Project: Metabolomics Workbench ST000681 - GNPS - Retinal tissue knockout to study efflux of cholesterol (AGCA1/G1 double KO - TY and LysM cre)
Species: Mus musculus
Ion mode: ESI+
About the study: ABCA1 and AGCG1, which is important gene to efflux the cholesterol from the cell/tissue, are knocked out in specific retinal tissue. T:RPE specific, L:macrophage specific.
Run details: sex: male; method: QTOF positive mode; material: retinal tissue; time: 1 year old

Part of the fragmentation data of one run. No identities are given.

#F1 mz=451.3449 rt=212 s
above 20% of base peak: m/z 449.337 / 383.336
5-20%: m/z 440.333 / 366.269 / 366.224 / 365.338 / 301.139 / 60.067 / 59.064
below 5%: m/z 440.267

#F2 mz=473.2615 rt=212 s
above 20% of base peak: m/z 449.341 / 383.332
5-20%: m/z 473.266 / 451.372 / 451.357 / 451.321 / 451.276 / 440.297 / 337.216 / 301.142 / 59.063
below 5%: m/z 440.360 / 383.255 / 366.270 / 309.238

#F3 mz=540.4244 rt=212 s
above 20% of base peak: m/z 540.427 / 473.265 / 449.336 / 383.336 / 253.105
5-20%: m/z 523.395 / 523.371 / 522.426 / 505.394 / 473.404 / 451.353 / 440.338 / 366.263 / 337.213 / 301.146 / 271.120 / 235.096 / 211.100 / 191.107 / 165.092
below 5%: m/z 473.339 / 449.268

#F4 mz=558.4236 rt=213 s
above 20% of base peak: m/z 558.425 / 540.429 / 523.403 / 451.340 / 449.340 / 383.328 / 271.118 / 253.111 / 191.107 / 165.092
5-20%: m/z 541.405 / 473.272 / 449.400 / 440.285 / 413.276 / 411.330 / 383.357 / 366.256 / 301.141 / 235.100 / 211.098 / 207.107

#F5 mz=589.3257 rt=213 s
above 20% of base peak: m/z 589.325 / 301.141
5-20%: m/z 579.401 / 579.308 / 540.431 / 523.402 / 451.347 / 449.333 / 383.335 / 271.120 / 191.107 / 59.064
below 5%: m/z 579.364 / 558.434 / 473.276

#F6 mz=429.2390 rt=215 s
above 20% of base peak: m/z 429.240 / 310.313
5-20%: m/z 310.225 / 293.286 / 293.198 / 293.174 / 281.166 / 207.092 / 151.030 / 150.029 / 149.026 / 132.138 / 59.063
below 5%: m/z 310.345 / 310.245 / 310.207 / 310.149 / 275.278 / 217.153 / 215.139 / 206.088 / 165.092

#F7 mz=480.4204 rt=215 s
above 20% of base peak: m/z 429.241 / 310.313 / 88.114
5-20%: m/z 463.399 / 429.361 / 429.318 / 310.342 / 293.284 / 293.204 / 293.187 / 281.166 / 167.994 / 165.088 / 89.118
below 5%: m/z 293.169 / 151.030 / 133.087

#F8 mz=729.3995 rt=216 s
above 20% of base peak: m/z 729.393 / 463.398 / 429.243
5-20%: m/z 480.418 / 480.389 / 480.265 / 429.308 / 310.311 / 167.992 / 59.064
below 5%: m/z 667.214 / 480.466 / 480.340 / 480.291 / 439.138 / 429.384 / 429.354 / 412.364 / 383.316 / 293.203 / 293.184 / 281.172

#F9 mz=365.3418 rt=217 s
above 20% of base peak: m/z 355.339 / 355.284 / 355.224 / 355.186 / 355.125 / 325.311 / 325.265 / 325.216 / 325.188 / 320.294 / 261.112 / 109.102 / 59.064
5-20%: m/z 355.313 / 355.249 / 338.339 / 338.227 / 325.162 / 283.183 / 151.091 / 149.021 / 67.057

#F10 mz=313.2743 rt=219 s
above 20% of base peak: m/z 301.141 / 298.311
5-20%: m/z 149.023 / 91.056

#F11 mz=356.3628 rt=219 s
above 20% of base peak: m/z 301.142 / 298.310
5-20%: m/z 341.305 / 341.093 / 339.332 / 313.326 / 149.024 / 59.063
below 5%: m/z 313.149

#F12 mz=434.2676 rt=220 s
above 20% of base peak: m/z 341.301 / 301.141 / 298.311
5-20%: m/z 434.270 / 416.372 / 416.278 / 399.344 / 399.278 / 361.179 / 356.361 / 356.235 / 341.092 / 313.331 / 249.180 / 211.078
below 5%: m/z 313.253 / 305.112

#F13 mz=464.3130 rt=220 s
above 20% of base peak: m/z 464.315 / 447.283 / 434.384 / 361.186 / 301.142 / 298.311 / 74.099
5-20%: m/z 434.316 / 417.234 / 416.372 / 416.280 / 399.330 / 356.360 / 341.302 / 341.098 / 339.340 / 313.332 / 313.146 / 305.121 / 211.082 / 205.089 / 181.029

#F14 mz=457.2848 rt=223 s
above 20% of base peak: m/z 395.387 / 391.283 / 149.022
5-20%: m/z 401.225 / 279.160 / 167.032

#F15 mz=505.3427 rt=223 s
above 20% of base peak: m/z 457.350 / 457.294 / 401.219 / 395.392 / 391.282 / 149.022
5-20%: m/z 457.421 / 439.371 / 412.304 / 397.277 / 359.257 / 345.169 / 345.152 / 289.099 / 279.163 / 279.152 / 209.075 / 167.032
below 5%: m/z 397.299 / 151.144 / 134.064 / 59.062

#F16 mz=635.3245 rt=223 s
above 20% of base peak: m/z 635.325 / 395.385 / 391.287 / 149.023
5-20%: m/z 579.286 / 579.254 / 523.206 / 505.438 / 505.349 / 505.323 / 467.131 / 457.385 / 457.343 / 457.293 / 457.240 / 412.408 / 401.225 / 397.290 / 345.162 / 289.096 / 279.160 / 219.169

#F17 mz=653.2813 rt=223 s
above 20% of base peak: m/z 653.286 / 636.310 / 635.325 / 523.195 / 391.286
5-20%: m/z 636.339 / 635.489 / 635.451 / 579.276 / 579.254 / 505.397 / 505.348 / 467.139 / 457.364 / 457.293 / 412.308 / 401.229 / 395.389 / 223.051 / 219.177 / 163.114 / 149.025

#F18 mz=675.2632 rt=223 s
above 20% of base peak: m/z 675.267 / 653.282 / 636.330 / 635.334 / 579.268 / 467.133
5-20%: m/z 653.431 / 635.451 / 597.236 / 580.269 / 541.150 / 523.215 / 523.191 / 505.349 / 457.316 / 457.287 / 401.220 / 397.286 / 395.389 / 391.280 / 219.179 / 149.024

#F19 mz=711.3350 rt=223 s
above 20% of base peak: m/z 711.342 / 675.265 / 653.277 / 636.329 / 635.328 / 597.217 / 579.269 / 391.285 / 59.064
5-20%: m/z 675.445 / 675.318 / 653.466 / 653.358 / 636.298 / 580.279 / 523.195 / 505.328 / 467.136 / 457.323 / 457.310 / 401.221 / 395.372

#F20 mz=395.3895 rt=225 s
above 20% of base peak: m/z 360.290
5-20%: m/z 343.263 / 343.149 / 327.075 / 311.239 / 301.147 / 293.224 / 171.116 / 163.075 / 59.063
below 5%: m/z 360.202 / 215.181 / 195.122 / 159.119 / 145.101

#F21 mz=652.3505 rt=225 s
above 20% of base peak: m/z 635.325 / 395.385 / 395.263 / 360.290
5-20%: m/z 579.257 / 523.194 / 395.403 / 395.343 / 395.324 / 395.299 / 395.233 / 395.189 / 377.346 / 343.271 / 343.159 / 327.078 / 301.140
below 5%: m/z 363.328 / 250.978 / 210.147 / 196.129 / 152.033

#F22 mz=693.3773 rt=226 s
above 20% of base peak: m/z 693.380 / 652.490 / 652.404 / 652.357 / 635.322 / 579.257 / 415.270 / 414.268 / 413.263 / 360.292 / 301.142
5-20%: m/z 676.340 / 652.296 / 578.532 / 523.194 / 395.380 / 395.303 / 395.280 / 395.248 / 303.149 / 302.144 / 59.064

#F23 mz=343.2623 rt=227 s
above 20% of base peak: m/z 338.341 / 310.313
5-20%: m/z 343.266 / 338.222 / 302.143 / 293.192 / 256.263
below 5%: m/z 163.075

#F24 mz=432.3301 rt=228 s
above 20% of base peak: m/z 415.212 / 343.264 / 338.344 / 338.219 / 310.311 / 302.146 / 119.087
5-20%: m/z 415.249 / 355.285 / 343.368 / 343.168 / 338.249 / 293.219 / 256.264 / 163.077 / 159.062 / 135.082
below 5%: m/z 415.382 / 293.205

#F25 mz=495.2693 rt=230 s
above 20% of base peak: m/z 413.267 / 336.327 / 331.210 / 319.297
5-20%: m/z 336.130

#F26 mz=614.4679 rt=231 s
above 20% of base peak: m/z 614.464 / 413.267 / 177.091
5-20%: m/z 495.407 / 495.330 / 495.268 / 467.375 / 415.234 / 336.324 / 336.132 / 331.210 / 319.304 / 301.142 / 133.065
below 5%: m/z 495.438 / 495.364 / 439.341

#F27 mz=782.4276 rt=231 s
above 20% of base peak: m/z 782.426 / 614.463
5-20%: m/z 413.270 / 177.091
below 5%: m/z 546.262 / 495.383 / 467.372 / 415.239 / 392.317 / 336.330 / 336.131 / 331.213

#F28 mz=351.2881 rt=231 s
above 20% of base peak: m/z 59.064 / 59.055
5-20%: m/z 101.060

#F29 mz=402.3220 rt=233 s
above 20% of base peak: m/z 402.320 / 149.023
5-20%: m/z 391.285
below 5%: m/z 385.295 / 279.157 / 167.034

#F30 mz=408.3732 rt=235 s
above 20% of base peak: m/z 391.284 / 149.023
5-20%: m/z 338.343 / 279.161 / 167.035
below 5%: m/z 408.373 / 195.120

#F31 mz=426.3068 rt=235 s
above 20% of base peak: m/z 391.283 / 149.024
5-20%: m/z 408.284 / 407.278 / 338.343 / 279.158 / 167.035
below 5%: m/z 409.291 / 408.390 / 391.359 / 195.126

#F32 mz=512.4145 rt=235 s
above 20% of base peak: m/z 477.357 / 477.218 / 435.169 / 391.286 / 338.345 / 229.003 / 183.044 / 165.032 / 149.024
5-20%: m/z 477.432 / 426.331 / 426.218 / 409.367 / 409.280 / 408.269 / 407.276 / 391.352 / 391.269 / 355.281 / 279.160 / 167.035 / 133.085

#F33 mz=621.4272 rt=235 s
above 20% of base peak: m/z 621.420 / 512.456 / 512.407 / 477.374 / 477.211 / 435.174 / 426.295 / 391.285 / 379.116 / 338.343 / 229.002 / 183.041 / 149.023 / 59.063
5-20%: m/z 512.342 / 477.413 / 426.347 / 407.270 / 327.201 / 279.160 / 177.114 / 167.034

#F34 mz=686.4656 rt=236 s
above 20% of base peak: m/z 621.424 / 391.284 / 279.160 / 149.023
5-20%: m/z 686.460 / 628.474 / 371.101 / 355.072 / 205.085 / 167.035
below 5%: m/z 512.415

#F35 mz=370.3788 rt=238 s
above 20% of base peak: m/z 354.339 / 354.248 / 353.340 / 337.224 / 312.326 / 59.064
5-20%: m/z 370.375 / 354.294 / 354.207 / 309.234
below 5%: m/z 335.322 / 319.263 / 319.181 / 175.133

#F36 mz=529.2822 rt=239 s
above 20% of base peak: m/z 473.220 / 370.371 / 370.325 / 370.302 / 354.340 / 354.248 / 353.343 / 337.227 / 312.328 / 223.055
5-20%: m/z 417.215 / 370.389 / 370.351 / 354.286 / 354.267 / 354.199 / 335.280 / 319.298 / 319.271 / 271.210 / 139.125 / 59.062

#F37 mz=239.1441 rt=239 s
above 20% of base peak: m/z 197.095 / 170.079 / 163.074 / 154.086 / 128.033 / 127.048 / 84.087 / 59.057
5-20%: m/z 222.158 / 198.988 / 170.073 / 169.099 / 163.089 / 155.074 / 155.049 / 155.044 / 154.102 / 138.057 / 123.079 / 105.040 / 80.952 / 59.064

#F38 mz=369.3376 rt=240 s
above 20% of base peak: m/z 369.338 / 360.323 / 324.326 / 163.074
5-20%: m/z 360.375 / 360.209 / 343.157 / 324.213 / 301.141 / 85.066 / 59.062
below 5%: m/z 360.276 / 352.254 / 324.241 / 307.208 / 267.266

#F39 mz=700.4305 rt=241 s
above 20% of base peak: m/z 700.427 / 409.327
5-20%: m/z 482.262 / 392.288 / 150.028 / 149.023
below 5%: m/z 698.200 / 659.282 / 409.381 / 409.265 / 399.238 / 392.349 / 369.338 / 360.323 / 324.327 / 280.164 / 279.158 / 264.097 / 227.125 / 168.037 / 167.036

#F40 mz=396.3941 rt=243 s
above 20% of base peak: m/z 350.342 / 338.343 / 326.342 / 59.063
5-20%: m/z 338.221 / 321.321 / 321.306 / 303.304 / 256.266
below 5%: m/z 350.248

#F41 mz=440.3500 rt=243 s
above 20% of base peak: m/z 396.328 / 350.342 / 338.345 / 326.345 / 303.288
5-20%: m/z 440.353 / 423.384 / 423.329 / 423.248 / 396.397 / 396.377 / 396.270 / 396.253 / 396.221 / 338.224 / 321.317
below 5%: m/z 405.377 / 396.233 / 379.327 / 231.154 / 198.993 / 170.082

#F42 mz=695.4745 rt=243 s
above 20% of base peak: m/z 580.540 / 440.314 / 396.257 / 350.341 / 338.341 / 303.290 / 219.173
5-20%: m/z 678.441 / 622.402 / 440.415 / 440.357 / 440.269 / 423.398 / 405.382 / 396.400 / 396.318 / 326.344 / 198.993 / 59.063
below 5%: m/z 460.285 / 423.251 / 242.120

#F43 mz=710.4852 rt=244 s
above 20% of base peak: m/z 710.479 / 695.514 / 695.351 / 580.534 / 338.341 / 219.173
5-20%: m/z 695.459 / 695.396 / 678.418 / 440.344 / 440.282 / 423.379 / 350.341 / 303.289
below 5%: m/z 396.317 / 59.064

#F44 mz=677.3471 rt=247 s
above 20% of base peak: m/z 677.348
5-20%: m/z 579.522 / 59.064
below 5%: m/z 675.207 / 635.266 / 617.199 / 489.350

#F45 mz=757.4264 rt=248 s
above 20% of base peak: m/z 757.428 / 677.499 / 677.347
5-20%: m/z 59.064

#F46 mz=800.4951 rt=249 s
above 20% of base peak: m/z 782.413 / 766.424
5-20%: m/z 800.499 / 392.292

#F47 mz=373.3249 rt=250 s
above 20% of base peak: m/z 371.310 / 325.329 / 259.191 / 241.187 / 147.064
5-20%: m/z 371.246 / 371.215 / 371.200 / 371.191 / 371.180 / 325.345 / 325.305 / 325.256 / 325.198 / 325.132 / 241.118 / 133.066 / 129.052 / 111.044 / 59.062
below 5%: m/z 130.057

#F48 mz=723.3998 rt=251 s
above 20% of base peak: m/z 723.402 / 371.318
5-20%: m/z 458.417 / 388.341 / 259.190 / 241.179 / 59.063
below 5%: m/z 458.350 / 458.303 / 391.356

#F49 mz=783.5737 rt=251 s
above 20% of base peak: m/z 745.489 / 219.175
5-20%: m/z 728.464 / 413.267 / 393.296
below 5%: m/z 783.579

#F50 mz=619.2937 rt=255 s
above 20% of base peak: m/z 619.292 / 430.388
5-20%: m/z 589.285 / 297.280 / 174.150

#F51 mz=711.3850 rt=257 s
above 20% of base peak: m/z 711.390 / 619.292
5-20%: m/z 636.445 / 636.320 / 589.283

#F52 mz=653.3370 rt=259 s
above 20% of base peak: m/z 653.341 / 647.510 / 326.342 / 184.074
5-20%: m/z 447.168 / 400.381

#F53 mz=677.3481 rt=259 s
above 20% of base peak: m/z 653.340 / 647.511
5-20%: m/z 677.340 / 653.457 / 647.442 / 447.169 / 400.375 / 326.342 / 184.075
below 5%: m/z 579.532 / 413.257 / 391.112

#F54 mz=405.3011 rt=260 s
above 20% of base peak: m/z 149.020 / 85.105 / 71.088 / 57.072
5-20%: m/z 275.167 / 127.127 / 57.082

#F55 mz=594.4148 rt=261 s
above 20% of base peak: m/z 577.381 / 457.343 / 457.291 / 444.398 / 119.086
5-20%: m/z 577.399 / 457.423 / 457.402 / 457.225 / 444.283 / 444.243 / 427.392 / 427.370 / 427.318 / 419.307 / 416.323 / 416.279 / 416.265 / 397.283 / 390.343 / 311.296 / 239.241

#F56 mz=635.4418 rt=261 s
above 20% of base peak: m/z 594.459 / 594.401 / 577.388 / 457.350 / 444.394
5-20%: m/z 594.502 / 594.292 / 457.287 / 444.418 / 440.424 / 427.373 / 419.312 / 416.274 / 59.064
below 5%: m/z 594.566 / 457.270 / 443.304 / 416.318 / 404.275 / 311.289

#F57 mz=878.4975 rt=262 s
above 20% of base peak: m/z 878.497 / 693.488 / 635.439 / 594.464
5-20%: m/z 594.405 / 577.385 / 444.405
below 5%: m/z 635.500 / 594.361 / 457.343 / 427.380

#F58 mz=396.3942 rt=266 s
above 20% of base peak: m/z 396.394 / 59.063

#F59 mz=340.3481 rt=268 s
above 20% of base peak: m/z 338.342
5-20%: m/z 340.349 / 321.314 / 303.306

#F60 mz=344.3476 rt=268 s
above 20% of base peak: m/z 340.352 / 338.342
5-20%: m/z 344.349 / 327.081 / 321.317 / 303.306
